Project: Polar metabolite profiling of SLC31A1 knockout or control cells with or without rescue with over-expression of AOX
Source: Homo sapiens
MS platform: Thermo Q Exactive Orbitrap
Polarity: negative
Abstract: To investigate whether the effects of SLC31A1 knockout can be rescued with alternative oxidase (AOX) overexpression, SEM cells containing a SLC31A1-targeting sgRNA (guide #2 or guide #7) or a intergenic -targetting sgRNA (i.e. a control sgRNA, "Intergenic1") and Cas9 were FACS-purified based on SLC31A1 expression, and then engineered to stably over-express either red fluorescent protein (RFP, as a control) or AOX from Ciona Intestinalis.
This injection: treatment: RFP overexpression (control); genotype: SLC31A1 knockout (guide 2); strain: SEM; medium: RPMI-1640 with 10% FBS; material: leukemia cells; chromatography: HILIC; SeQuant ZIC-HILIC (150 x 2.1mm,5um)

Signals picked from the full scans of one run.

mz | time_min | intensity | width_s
417.069 | 6.89 | 2.7e5 | 16
143.035 | 6.89 | 2.6e5 | 45
139.999 | 6.89 | 2.3e5 | 7
246.067 | 6.89 | 2.3e5 | 6
274.025 | 6.89 | 2.2e5 | 6
229.959 | 6.89 | 2.1e5 | 9
296.476 | 6.89 | 2.1e5 | 2
324.066 | 6.89 | 2.0e5 | 7
302.053 | 6.89 | 1.8e5 | 16
280.104 | 6.89 | 1.7e5 | 9
291.072 | 6.89 | 1.5e5 | 20
322.997 | 6.89 | 1.2e5 | 12
669.049 | 6.89 | 9.0e4 | 3
367.990 | 6.91 | 6.1e5 | 15
361.023 | 6.91 | 2.6e5 | 9
409.044 | 6.91 | 2.5e5 | 19
373.022 | 6.91 | 7.9e4 | 10
114.056 | 6.91 | 1.3e6 | 4
275.022 | 6.91 | 8.6e5 | 10
112.988 | 6.91 | 8.2e5 | 6
319.068 | 6.91 | 6.1e5 | 16
123.057 | 6.91 | 2.7e5 | 13
364.973 | 6.91 | 2.7e5 | 10
116.007 | 6.91 | 2.4e5 | 12
557.021 | 6.91 | 2.2e5 | 5
359.062 | 6.91 | 1.8e5 | 22
131.024 | 6.91 | 1.7e5 | 24
406.994 | 6.91 | 1.5e5 | 7
294.994 | 6.91 | 1.5e5 | 19
113.036 | 6.91 | 1.4e5 | 18
334.992 | 6.91 | 1.2e5 | 6
372.957 | 6.91 | 1.1e5 | 4
229.083 | 6.91 | 1.1e5 | 9
452.042 | 6.91 | 8.5e4 | 9
390.037 | 6.93 | 1.4e6 | 10
318.052 | 6.93 | 3.1e5 | 12
315.036 | 6.93 | 2.6e5 | 16
307.067 | 6.93 | 1.9e5 | 21
255.062 | 6.93 | 1.5e5 | 15
321.002 | 6.94 | 1.5e6 | 16
116.072 | 6.94 | 1.4e6 | 13
380.987 | 6.94 | 1.3e6 | 43
85.030 | 6.94 | 1.1e6 | 40
161.009 | 6.94 | 1.1e6 | 19
122.086 | 6.94 | 1.0e6 | 15
287.041 | 6.94 | 7.4e5 | 16
152.996 | 6.94 | 4.9e5 | 18
555.022 | 6.94 | 3.2e5 | 13
289.038 | 6.94 | 3.2e5 | 7
273.073 | 6.94 | 3.1e5 | 18
319.988 | 6.94 | 3.0e5 | 4
277.009 | 6.94 | 3.0e5 | 16
203.020 | 6.94 | 2.6e5 | 13
431.095 | 6.94 | 2.3e5 | 22
273.062 | 6.94 | 2.1e5 | 9
205.036 | 6.94 | 2.0e5 | 15
203.056 | 6.94 | 1.9e5 | 15
251.077 | 6.94 | 1.8e5 | 11
321.985 | 6.94 | 1.7e5 | 3
199.991 | 6.94 | 1.7e5 | 6
271.057 | 6.94 | 1.6e5 | 5
316.040 | 6.94 | 1.5e5 | 9
77.013 | 6.94 | 1.4e5 | 9
377.054 | 6.94 | 1.4e5 | 10
219.015 | 6.94 | 1.3e5 | 22
157.026 | 6.94 | 1.3e5 | 13
329.052 | 6.94 | 1.2e5 | 4
301.069 | 6.94 | 1.2e5 | 4
293.176 | 6.94 | 1.2e5 | 7
365.178 | 6.94 | 1.0e5 | 9
315.018 | 6.94 | 9.3e4 | 3
270.043 | 6.94 | 8.9e4 | 9
418.072 | 6.94 | 7.9e4 | 10
365.030 | 6.96 | 1.9e5 | 15
289.029 | 6.96 | 1.0e6 | 16
245.040 | 6.96 | 2.5e5 | 16
197.031 | 6.96 | 2.1e5 | 18
365.011 | 6.96 | 1.9e5 | 6
200.057 | 6.96 | 1.7e5 | 21
115.040 | 6.96 | 1.6e5 | 54
231.014 | 6.96 | 1.5e5 | 11
298.003 | 6.96 | 1.2e5 | 20
608.976 | 6.96 | 1.1e5 | 7
142.051 | 6.96 | 1.1e5 | 13
288.043 | 6.96 | 1.1e5 | 7
154.048 | 6.96 | 9.7e4 | 19
419.084 | 6.96 | 9.5e4 | 12
275.997 | 6.98 | 5.4e5 | 14
228.997 | 6.98 | 2.0e5 | 19
465.070 | 6.98 | 1.5e5 | 9
258.062 | 6.98 | 8.4e4 | 16
503.050 | 6.98 | 1.5e5 | 9
112.988 | 6.99 | 7.5e5 | 6
322.004 | 6.99 | 3.9e5 | 16
72.993 | 6.99 | 2.6e5 | 46
173.029 | 6.99 | 2.5e5 | 10
405.069 | 6.99 | 1.9e5 | 18
290.033 | 6.99 | 1.8e5 | 10
151.026 | 6.99 | 1.8e5 | 16
320.063 | 6.99 | 1.8e5 | 9
349.078 | 6.99 | 1.7e5 | 38
125.002 | 6.99 | 1.5e5 | 13
303.072 | 6.99 | 1.3e5 | 36
121.040 | 6.99 | 1.1e5 | 6
556.026 | 6.99 | 9.6e4 | 7
313.105 | 6.99 | 8.9e4 | 10
495.063 | 7.00 | 1.4e5 | 12
463.083 | 7.00 | 1.0e5 | 28
111.009 | 7.01 | 1.5e6 | 16
130.023 | 7.01 | 7.7e5 | 30
231.051 | 7.01 | 6.7e5 | 39
71.014 | 7.01 | 5.7e5 | 15
165.067 | 7.01 | 4.8e5 | 19
123.015 | 7.01 | 1.7e5 | 10
176.028 | 7.01 | 1.5e5 | 45
423.059 | 7.01 | 1.1e5 | 9
375.057 | 7.01 | 1.1e5 | 8
322.981 | 7.01 | 1.1e5 | 17
278.013 | 7.03 | 2.4e5 | 16
433.062 | 7.03 | 1.2e5 | 14
431.065 | 7.03 | 9.1e4 | 13
573.093 | 7.03 | 8.7e4 | 28
177.041 | 7.03 | 1.1e6 | 52
265.057 | 7.03 | 1.0e6 | 24
230.011 | 7.03 | 8.4e5 | 16
275.041 | 7.03 | 7.8e5 | 21
217.036 | 7.03 | 7.3e5 | 27
351.012 | 7.03 | 6.4e5 | 60
113.024 | 7.03 | 5.6e5 | 16
215.020 | 7.03 | 5.3e5 | 39
460.079 | 7.03 | 4.8e5 | 21
116.035 | 7.03 | 4.0e5 | 24
245.031 | 7.03 | 3.7e5 | 43
317.052 | 7.03 | 2.3e5 | 23
125.007 | 7.03 | 2.0e5 | 52
146.025 | 7.03 | 1.8e5 | 49
433.080 | 7.03 | 1.8e5 | 7
213.041 | 7.03 | 1.6e5 | 15
201.088 | 7.03 | 1.5e5 | 21
353.037 | 7.03 | 1.5e5 | 16
230.067 | 7.03 | 1.5e5 | 12
182.046 | 7.03 | 1.2e5 | 19
161.046 | 7.03 | 1.1e5 | 9
129.024 | 7.03 | 1.1e5 | 10
256.046 | 7.03 | 1.1e5 | 12
439.074 | 7.03 | 9.5e4 | 4
782.951 | 7.03 | 9.4e4 | 7
381.970 | 7.03 | 8.7e4 | 9
254.016 | 7.03 | 8.3e4 | 3
407.064 | 7.03 | 8.1e4 | 3
397.042 | 7.05 | 3.2e5 | 15
303.036 | 7.06 | 1.6e6 | 44
305.052 | 7.06 | 6.9e5 | 18
241.021 | 7.06 | 3.8e5 | 12
275.004 | 7.06 | 3.6e5 | 15
169.014 | 7.06 | 3.4e5 | 36
137.025 | 7.06 | 2.1e5 | 43
161.036 | 7.06 | 1.7e5 | 57
389.091 | 7.06 | 1.6e5 | 10
122.007 | 7.06 | 1.5e5 | 24
129.056 | 7.06 | 1.1e5 | 12
285.025 | 7.06 | 1.1e5 | 6
535.111 | 7.06 | 9.9e4 | 9
345.065 | 7.06 | 8.6e4 | 12
197.046 | 7.06 | 8.5e4 | 6
405.028 | 7.08 | 1.0e5 | 18
83.014 | 7.08 | 3.6e5 | 69
171.139 | 7.08 | 1.3e5 | 9
197.996 | 7.08 | 1.3e5 | 10
485.078 | 7.08 | 1.2e5 | 19
266.060 | 7.08 | 1.1e5 | 12
233.067 | 7.08 | 9.6e4 | 10
250.066 | 7.08 | 8.0e4 | 6
141.020 | 7.11 | 7.8e5 | 46
120.070 | 7.11 | 6.6e5 | 16
183.030 | 7.11 | 3.5e5 | 36
115.059 | 7.11 | 3.2e5 | 16
242.029 | 7.11 | 3.1e5 | 25
369.003 | 7.11 | 2.5e5 | 52
271.046 | 7.11 | 2.3e5 | 15
144.030 | 7.11 | 1.8e5 | 55
140.035 | 7.11 | 1.6e5 | 49
225.041 | 7.11 | 1.3e5 | 36
151.994 | 7.11 | 1.2e5 | 31
244.055 | 7.11 | 1.1e5 | 25
143.072 | 7.11 | 9.5e4 | 13
371.063 | 7.11 | 8.4e4 | 24
97.029 | 7.11 | 8.4e4 | 10
586.994 | 7.13 | 1.1e6 | 3
275.980 | 7.13 | 1.1e6 | 3
273.977 | 7.13 | 9.8e5 | 2
110.991 | 7.13 | 8.4e5 | 6
303.975 | 7.13 | 6.7e5 | 2
113.024 | 7.13 | 6.6e5 | 7
276.988 | 7.13 | 6.1e5 | 3
151.061 | 7.13 | 5.7e5 | 13
287.058 | 7.13 | 5.2e5 | 16
304.037 | 7.13 | 4.4e5 | 26
189.022 | 7.13 | 4.0e5 | 16
272.003 | 7.13 | 3.5e5 | 3
261.980 | 7.13 | 3.4e5 | 3
159.030 | 7.13 | 2.9e5 | 45
242.982 | 7.13 | 2.5e5 | 3
135.057 | 7.13 | 2.3e5 | 58
187.098 | 7.13 | 2.3e5 | 24
214.036 | 7.13 | 2.1e5 | 25
197.977 | 7.13 | 1.9e5 | 9
398.959 | 7.13 | 1.9e5 | 3
118.030 | 7.13 | 1.9e5 | 48
294.055 | 7.13 | 1.9e5 | 36
381.990 | 7.13 | 1.8e5 | 39
416.947 | 7.13 | 1.7e5 | 4
291.084 | 7.13 | 1.6e5 | 2
321.985 | 7.13 | 1.6e5 | 3
343.068 | 7.13 | 1.6e5 | 18
277.995 | 7.13 | 1.5e5 | 3
286.062 | 7.13 | 1.5e5 | 13
321.084 | 7.13 | 1.3e5 | 9
377.054 | 7.13 | 1.2e5 | 4
245.078 | 7.13 | 1.1e5 | 13
352.016 | 7.13 | 1.0e5 | 49
179.056 | 7.13 | 1.0e5 | 7
563.108 | 7.13 | 9.4e4 | 30
181.015 | 7.13 | 9.3e4 | 7
389.053 | 7.13 | 8.0e4 | 4
332.065 | 7.13 | 7.9e4 | 4
221.067 | 7.13 | 7.7e4 | 12
426.938 | 7.15 | 5.1e5 | 3
293.052 | 7.16 | 1.5e6 | 44
243.051 | 7.16 | 1.0e6 | 33
201.041 | 7.16 | 9.8e5 | 52
112.988 | 7.16 | 7.2e5 | 36
453.089 | 7.16 | 6.4e5 | 25
487.095 | 7.16 | 3.2e5 | 22
125.024 | 7.16 | 3.0e5 | 55
256.237 | 7.16 | 1.6e5 | 42
475.070 | 7.16 | 1.2e5 | 13
545.114 | 7.16 | 1.1e5 | 10
242.177 | 7.16 | 1.1e5 | 36
423.058 | 7.16 | 8.4e4 | 6
127.004 | 7.18 | 9.2e5 | 24
107.024 | 7.18 | 2.8e5 | 18
105.023 | 7.18 | 2.5e5 | 13
143.108 | 7.18 | 2.3e5 | 61
96.009 | 7.18 | 1.5e5 | 33
260.054 | 7.18 | 1.4e5 | 14
112.012 | 7.18 | 1.2e5 | 16
170.046 | 7.18 | 1.1e5 | 24
454.093 | 7.18 | 1.1e5 | 27
227.202 | 7.18 | 1.1e5 | 23
229.083 | 7.18 | 8.7e4 | 9
96.970 | 7.18 | 7.8e4 | 9
106.023 | 7.21 | 1.1e6 | 18
98.025 | 7.21 | 2.4e5 | 61
115.076 | 7.21 | 1.6e5 | 46
129.056 | 7.21 | 1.4e5 | 18
152.036 | 7.21 | 1.4e5 | 39
253.003 | 7.21 | 9.4e4 | 12
171.067 | 7.21 | 8.8e4 | 10
375.075 | 7.23 | 1.5e6 | 21
531.117 | 7.23 | 6.8e5 | 22
187.025 | 7.23 | 5.9e5 | 48
164.989 | 7.23 | 5.6e5 | 46
170.994 | 7.23 | 5.3e5 | 25
374.079 | 7.23 | 4.0e5 | 20
345.084 | 7.23 | 3.6e5 | 31
221.031 | 7.23 | 2.1e5 | 33
301.069 | 7.23 | 2.0e5 | 21
469.084 | 7.23 | 1.8e5 | 26
306.036 | 7.23 | 1.8e5 | 22
216.015 | 7.23 | 1.5e5 | 39
279.036 | 7.23 | 1.4e5 | 19
139.005 | 7.23 | 1.4e5 | 9
190.094 | 7.26 | 1.5e6 | 16
206.031 | 7.26 | 1.3e6 | 30
180.067 | 7.26 | 1.3e6 | 15
218.036 | 7.26 | 9.8e5 | 18
71.014 | 7.26 | 4.8e5 | 9
365.037 | 7.26 | 2.9e5 | 44
127.040 | 7.26 | 2.0e5 | 27
171.139 | 7.26 | 1.5e5 | 36
471.100 | 7.26 | 1.2e5 | 21
389.090 | 7.26 | 8.0e4 | 9
495.100 | 7.26 | 7.7e4 | 9
297.047 | 7.28 | 3.0e5 | 21
532.121 | 7.28 | 1.9e5 | 22
155.035 | 7.28 | 1.6e5 | 37
530.121 | 7.28 | 1.6e5 | 24
131.016 | 7.28 | 1.0e5 | 10
232.052 | 7.28 | 9.7e4 | 18
503.086 | 7.28 | 9.4e4 | 13
100.012 | 7.28 | 8.5e4 | 6
468.101 | 7.30 | 8.9e4 | 19
220.035 | 7.31 | 2.8e5 | 13
139.051 | 7.31 | 1.4e5 | 16
784.156 | 7.31 | 1.3e5 | 9
225.004 | 7.31 | 1.3e5 | 12
199.171 | 7.31 | 1.2e5 | 21
105.048 | 7.31 | 1.2e5 | 10
251.041 | 7.31 | 1.0e5 | 19
382.984 | 7.31 | 1.0e5 | 32
195.030 | 7.31 | 9.3e4 | 6
276.073 | 7.31 | 9.1e4 | 49
135.986 | 7.31 | 8.7e4 | 6
157.087 | 7.31 | 8.1e4 | 13
181.015 | 7.31 | 7.8e4 | 7
449.057 | 7.33 | 1.3e5 | 13
474.087 | 7.33 | 1.1e5 | 23
149.046 | 7.33 | 7.2e5 | 24
183.000 | 7.33 | 3.8e5 | 46
170.010 | 7.33 | 1.7e5 | 22
258.034 | 7.33 | 1.7e5 | 15
393.068 | 7.33 | 1.5e5 | 21
157.014 | 7.33 | 1.2e5 | 24
189.091 | 7.33 | 1.1e5 | 13
130.999 | 7.33 | 9.7e4 | 9
263.058 | 7.33 | 8.7e4 | 18
398.059 | 7.33 | 8.6e4 | 25
233.048 | 7.35 | 4.9e5 | 20
320.044 | 7.35 | 2.4e5 | 18
425.058 | 7.35 | 2.0e5 | 18
458.903 | 7.35 | 1.3e5 | 34
259.046 | 7.36 | 7.7e5 | 44
113.024 | 7.36 | 5.0e5 | 29
479.085 | 7.36 | 4.3e5 | 18
476.086 | 7.36 | 4.0e5 | 15
401.057 | 7.36 | 2.1e5 | 37
406.044 | 7.36 | 2.1e5 | 26
148.033 | 7.36 | 1.4e5 | 51
153.991 | 7.36 | 1.3e5 | 10
219.015 | 7.36 | 1.1e5 | 9
202.044 | 7.36 | 1.0e5 | 13
101.061 | 7.36 | 9.3e4 | 13
256.023 | 7.36 | 8.5e4 | 9
162.041 | 7.38 | 7.8e5 | 34
193.036 | 7.38 | 3.1e5 | 40
229.036 | 7.38 | 2.6e5 | 21
131.018 | 7.38 | 2.1e5 | 10
200.998 | 7.38 | 1.8e5 | 61
121.041 | 7.38 | 1.4e5 | 45
475.091 | 7.38 | 1.4e5 | 21
137.105 | 7.38 | 1.0e5 | 9
136.994 | 7.38 | 1.0e5 | 19
347.026 | 7.38 | 8.7e4 | 24
87.045 | 7.38 | 8.2e4 | 15
112.004 | 7.38 | 8.0e4 | 7
241.036 | 7.40 | 1.2e5 | 39
366.997 | 7.41 | 2.4e5 | 26
74.025 | 7.41 | 1.9e5 | 63
419.064 | 7.41 | 1.5e5 | 18
153.031 | 7.41 | 1.5e5 | 54
118.015 | 7.41 | 1.4e5 | 24
251.998 | 7.41 | 1.0e5 | 19
172.958 | 7.41 | 9.0e4 | 15
87.009 | 7.43 | 1.1e6 | 55
102.020 | 7.43 | 3.7e5 | 67
197.995 | 7.43 | 1.4e5 | 17
139.005 | 7.43 | 9.3e4 | 15
523.074 | 7.45 | 1.1e5 | 17
408.059 | 7.45 | 1.0e5 | 13
437.075 | 7.45 | 1.0e5 | 16
276.988 | 7.46 | 1.0e6 | 3
586.994 | 7.46 | 8.5e5 | 3
426.938 | 7.46 | 6.9e5 | 3
324.066 | 7.46 | 4.7e5 | 22
249.043 | 7.46 | 2.3e5 | 18
390.049 | 7.46 | 2.0e5 | 25
593.119 | 7.46 | 1.8e5 | 18
325.998 | 7.46 | 1.8e5 | 19
416.948 | 7.46 | 1.8e5 | 6
304.048 | 7.46 | 1.6e5 | 13
242.982 | 7.46 | 1.4e5 | 3
625.953 | 7.46 | 1.4e5 | 4
341.975 | 7.46 | 1.4e5 | 17
185.987 | 7.46 | 1.3e5 | 27
584.977 | 7.46 | 1.3e5 | 6
330.047 | 7.46 | 1.2e5 | 21
129.031 | 7.46 | 1.2e5 | 9
505.065 | 7.46 | 9.7e4 | 18
174.041 | 7.46 | 9.1e4 | 10
407.064 | 7.46 | 8.4e4 | 10
244.007 | 7.46 | 8.1e4 | 4
657.037 | 7.46 | 7.8e4 | 3
394.913 | 7.48 | 4.0e5 | 6
395.021 | 7.48 | 3.4e5 | 7
395.008 | 7.48 | 2.3e5 | 6
394.898 | 7.48 | 1.1e5 | 4
157.124 | 7.48 | 3.3e5 | 73
382.064 | 7.48 | 2.8e5 | 19
364.054 | 7.48 | 1.8e5 | 19
272.944 | 7.48 | 1.6e5 | 10
199.171 | 7.48 | 1.3e5 | 22
270.946 | 7.48 | 1.2e5 | 10
367.990 | 7.48 | 9.9e4 | 24
325.067 | 7.48 | 9.4e4 | 21
575.108 | 7.50 | 1.9e5 | 18
110.991 | 7.51 | 1.6e6 | 6
260.992 | 7.51 | 1.6e6 | 3
303.975 | 7.51 | 1.6e6 | 4
80.965 | 7.51 | 1.2e6 | 43
